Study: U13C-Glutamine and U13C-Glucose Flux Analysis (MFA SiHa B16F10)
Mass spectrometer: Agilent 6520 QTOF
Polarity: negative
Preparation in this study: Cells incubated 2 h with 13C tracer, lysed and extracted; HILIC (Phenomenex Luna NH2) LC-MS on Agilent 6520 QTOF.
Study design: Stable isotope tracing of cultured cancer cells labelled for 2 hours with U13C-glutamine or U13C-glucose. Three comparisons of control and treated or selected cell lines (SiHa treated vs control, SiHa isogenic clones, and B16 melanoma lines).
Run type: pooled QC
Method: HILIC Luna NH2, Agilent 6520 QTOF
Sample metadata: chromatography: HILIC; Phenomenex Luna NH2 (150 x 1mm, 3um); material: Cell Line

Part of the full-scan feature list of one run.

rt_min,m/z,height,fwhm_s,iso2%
16.90,368.037,1.6e3,22,-
16.92,314.873,2.7e3,6,-
16.92,285.100,2.3e3,54,-
16.92,193.057,2.0e3,80,-
16.92,478.985,1.6e3,22,-
16.94,121.032,3.0e3,20,-
16.94,138.943,2.5e3,26,-
16.94,406.023,1.2e3,9,-
16.94,309.090,1.2e3,9,-
16.94,325.038,1.2e3,20,-
16.95,214.914,2.0e3,14,-
16.95,177.039,1.9e3,17,-
16.95,156.898,1.6e3,16,-
16.95,196.996,1.3e3,29,-
16.95,354.872,1.2e3,13,-
16.97,320.856,1.6e3,15,-
16.97,122.970,1.6e3,39,-
16.97,164.897,1.2e3,18,-
16.99,160.894,2.1e3,15,-
16.99,317.855,1.5e3,9,-
16.99,447.276,1.2e3,34,-
16.99,433.291,1.2e3,36,-
17.00,316.854,3.1e3,12,-
17.00,315.853,2.3e3,17,-
17.00,98.954,2.2e3,129,-
17.00,94.984,1.5e3,12,-
17.02,242.874,4.0e3,17,-
17.02,239.872,3.2e3,17,-
17.02,234.920,3.1e3,11,-
17.02,162.895,2.9e3,16,-
17.02,134.974,2.6e3,50,-
17.02,208.935,2.4e3,15,-
17.02,114.931,2.0e3,24,-
17.02,358.881,1.8e3,17,-
17.02,317.851,1.7e3,15,-
17.02,356.987,1.5e3,9,-
17.02,259.924,1.5e3,26,-
17.02,364.889,1.3e3,14,-
17.02,161.896,1.3e3,13,-
17.04,176.983,3.6e3,64,-
17.04,318.857,3.6e3,11,-
17.04,236.873,3.5e3,9,-
17.04,370.876,1.9e3,14,-
17.04,286.913,1.9e3,17,-
17.04,222.863,1.5e3,15,-
17.04,475.302,1.4e3,104,-
17.05,159.896,2.2e3,15,-
17.05,380.902,1.6e3,47,-
17.05,188.941,1.5e3,8,-
17.05,158.900,1.4e3,11,-
17.05,216.920,1.3e3,13,-
17.05,314.923,1.2e3,10,-
17.05,361.189,1.2e3,32,-
17.07,253.022,2.2e3,12,-
17.07,233.050,2.1e3,17,-
17.07,208.938,2.1e3,19,-
17.07,275.106,2.0e3,26,-
17.07,588.077,1.7e3,24,-
17.09,176.931,2.6e3,23,-
17.09,249.021,1.3e3,8,-
17.10,338.899,2.9e3,34,-
17.10,265.150,2.8e3,52,-
17.10,272.885,2.5e3,23,-
17.10,174.060,2.4e3,151,-
17.12,449.184,3.1e3,10,-
17.12,289.063,1.5e3,18,-
17.12,587.304,1.3e3,25,-
17.14,338.051,1.9e3,24,-
17.14,309.086,1.8e3,39,-
17.14,137.939,1.4e3,28,-
17.15,604.071,1.5e3,22,-
17.15,256.959,1.4e3,23,-
17.15,196.994,1.2e3,13,-
17.17,436.971,3.8e3,92,-
17.17,293.894,2.6e3,29,-
17.17,414.875,2.3e3,25,-
17.17,991.495,1.5e3,9,-
17.17,991.698,1.5e3,5,-
17.17,356.995,1.4e3,12,-
17.17,573.292,1.4e3,15,-
17.17,186.978,1.4e3,13,-
17.17,327.959,1.3e3,31,-
17.17,439.881,1.3e3,11,-
17.17,656.113,1.2e3,25,-
17.19,693.064,1.7e3,24,-
17.19,435.120,1.4e3,21,-
17.20,304.062,2.3e3,21,-
17.20,651.102,1.8e3,26,-
17.20,259.921,1.7e3,6,-
17.20,307.578,1.7e3,19,-
17.20,257.927,1.6e3,22,-
17.20,311.905,1.5e3,16,-
17.22,370.021,2.3e3,22,-
17.22,177.033,2.1e3,19,-
17.22,416.267,1.4e3,8,-
17.22,500.840,1.3e3,48,-
17.24,671.083,3.1e3,24,-
17.24,618.164,1.9e3,20,-
17.24,310.093,1.8e3,9,-
17.24,456.828,1.6e3,24,-
